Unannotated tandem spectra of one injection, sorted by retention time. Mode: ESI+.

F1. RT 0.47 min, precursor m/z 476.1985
52.0160:5 59.9984:5 82.0203:7 89.0644:6 91.0578:21 98.9346:7 149.0448:17 167.0553:66 191.9502:6 221.0845:13 225.0428:68 239.0946:100 281.0494:10 295.1034:38 299.0620:69 313.1146:11 337.3574:10 337.3958:16 355.0664:8 369.1226:33

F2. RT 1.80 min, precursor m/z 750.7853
106.9511:9 122.9246:76 168.8782:2 174.9381:5 190.9116:25 206.8859:3 242.9255:52 258.8992:100 274.8738:21 310.9137:4 326.8859:5 342.8585:4 345.7014:3 378.9040:5 394.8741:10 410.8474:3 582.3583:3

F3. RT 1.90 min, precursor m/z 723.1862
70.9589:4 110.9517:4 243.0170:6 257.2299:4 261.0276:66 273.0275:7 279.0391:21 281.2668:5 291.0388:19 321.0494:46 333.0487:10 351.0598:22 354.1637:5 363.0578:7 381.0702:48 399.0805:67 441.0905:100 492.8768:5 557.7805:5 590.0624:5

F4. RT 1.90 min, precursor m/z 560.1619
185.0419:10 203.0523:15 218.0456:28 278.0544:1 365.1050:100

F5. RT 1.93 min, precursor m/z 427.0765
63.0635:4 72.9782:4 77.0557:5 148.8886:5 170.9962:10 177.0065:6 177.0543:25 189.0066:11 201.0065:9 219.0170:9 237.0283:9 243.0173:15 261.0279:100 265.0233:12 265.1547:8 273.0288:8 279.0385:52 291.0391:18 321.0489:44 350.3177:5 351.0588:6 427.0747:13

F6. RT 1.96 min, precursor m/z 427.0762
158.9966:4 170.9966:9 177.0074:4 177.0547:9 182.9967:4 189.0070:10 201.0070:13 219.0173:7 231.0169:4 237.0280:7 243.0168:14 261.0279:100 265.0234:13 273.0276:6 279.0388:46 291.0384:15 321.0489:28 321.0848:3 333.0476:3 347.1049:3 351.0595:5 427.0757:16

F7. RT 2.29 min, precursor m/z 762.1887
103.1250:4 107.0668:4 153.0190:5 158.8949:4 208.7618:5 217.0722:5 218.2000:5 267.9449:5 392.0768:43 410.0871:41 436.0671:5 454.0769:100 529.6496:5 723.2548:6 752.7870:6

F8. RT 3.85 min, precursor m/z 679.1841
73.9882:3 82.8769:3 124.9641:3 186.7875:3 200.9475:3 286.3183:3 331.0997:42 353.0634:20 371.0740:39 411.2076:4 447.7468:3 497.1250:4 533.1226:6 633.4565:4 661.1639:6 679.1836:100

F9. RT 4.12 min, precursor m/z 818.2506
85.0287:3 128.1337:3 171.1844:2 196.0223:3 235.1433:3 256.0590:3 292.2086:3 300.7998:3 301.9395:3 392.0779:6 400.8487:4 408.0710:39 409.0784:33 410.0885:5 418.0529:5 436.0657:92 510.1398:100 559.3690:3 587.9326:3 665.7678:3 781.5583:3

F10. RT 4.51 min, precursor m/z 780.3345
121.0288:15 145.0278:5 177.0546:100 234.1125:79 248.1270:6 280.9778:5 319.3897:5 322.2131:24 435.9403:6 498.2591:41 540.1196:5 554.1866:6 604.2854:20 780.3335:97

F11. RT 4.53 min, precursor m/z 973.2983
85.0290:7 167.0702:38 289.0707:8 303.0866:11 313.0704:6 315.0846:13 331.0826:18 343.0811:100 355.0819:8 385.0908:7 451.1015:15 453.1160:6 469.1130:53 481.1124:7 493.1128:6 505.1317:6 511.1238:9 539.1546:26 561.1377:7 579.1495:15 597.1600:10 631.1637:11

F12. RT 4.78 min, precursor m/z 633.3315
92.9178:5 100.0495:5 129.1669:5 261.2636:5 319.1603:39 337.1580:30 407.2117:100 407.2607:10 560.7529:6 633.3330:69

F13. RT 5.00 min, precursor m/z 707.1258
153.0182:45 231.0286:8 247.0242:18 259.0240:7 329.0267:6 359.0393:11 365.0292:5 369.0262:4 385.0189:8 393.0221:8 394.0328:8 461.0148:10 489.0071:5 531.0576:5 543.0516:4 559.0518:5 569.0345:8 571.0485:17 587.0454:98 597.0286:100 615.0405:77 633.0515:18

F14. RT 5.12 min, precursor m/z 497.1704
68.8844:2 71.0890:1 81.0041:2 89.8778:2 99.8539:2 138.0398:2 181.0312:2 195.0991:5 199.1824:2 207.0345:2 237.0296:5 285.1361:2 307.8694:2 309.1379:5 318.3680:2 327.1495:3 351.1481:3 411.1686:100 429.1796:60 453.1767:15

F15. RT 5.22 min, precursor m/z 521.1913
129.0195:4 177.0063:5 195.2015:4 219.0179:9 237.0281:9 263.2582:4 329.1269:73 329.1634:6 337.3488:6 337.3847:8 347.1373:100 415.1642:14 475.1834:20 493.1953:5 521.1891:9

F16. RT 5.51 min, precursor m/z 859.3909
138.0577:3 186.7885:3 399.9525:3 592.3455:4 593.3505:10 631.2546:23 650.8138:3 697.3428:4 755.4049:8 859.3927:100

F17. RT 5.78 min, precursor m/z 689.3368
82.8803:8 94.0257:6 177.0541:22 391.3094:8 429.1735:18 501.2328:10 548.7375:8 689.3341:100

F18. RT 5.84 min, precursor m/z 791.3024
65.9291:6 187.0964:7 329.1269:24 347.1376:100 360.1708:7 371.1384:25 389.1476:61 415.1285:18 431.1595:14 472.5625:7 512.7704:7 515.9889:7

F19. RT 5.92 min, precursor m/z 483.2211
289.0534:8 395.3940:6 397.1151:13 435.4340:6 439.2323:22 465.2118:15 483.2191:100

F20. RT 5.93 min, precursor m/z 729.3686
51.9334:1 118.9806:1 243.0842:2 283.1507:2 391.7815:2 469.2036:16 501.2297:16 523.8853:1 648.3041:1 729.3660:100

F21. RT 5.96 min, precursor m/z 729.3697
97.9137:7 203.8063:6 469.2059:16 501.2304:20 542.9655:7 639.3004:13 729.3664:100

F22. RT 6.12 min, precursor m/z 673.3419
306.3323:5 356.7659:4 413.1785:23 483.2245:5 501.2296:15 673.3409:100

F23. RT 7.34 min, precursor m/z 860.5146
67.0550:3 81.0704:4 95.0859:4 109.1015:3 121.1014:3 137.0597:7 184.0734:4 193.1228:5 211.1322:6 302.1739:5 303.1597:3 329.1737:6 335.2581:21 346.2008:18 347.1853:5 420.2379:14 438.2473:3 680.4521:6 698.4615:100 824.4982:4 842.5061:4 860.5132:32

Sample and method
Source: Calathea
Instrument: Orbitrap Fusion
Sample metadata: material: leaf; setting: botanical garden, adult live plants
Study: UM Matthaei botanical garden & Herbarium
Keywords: Plant peptides
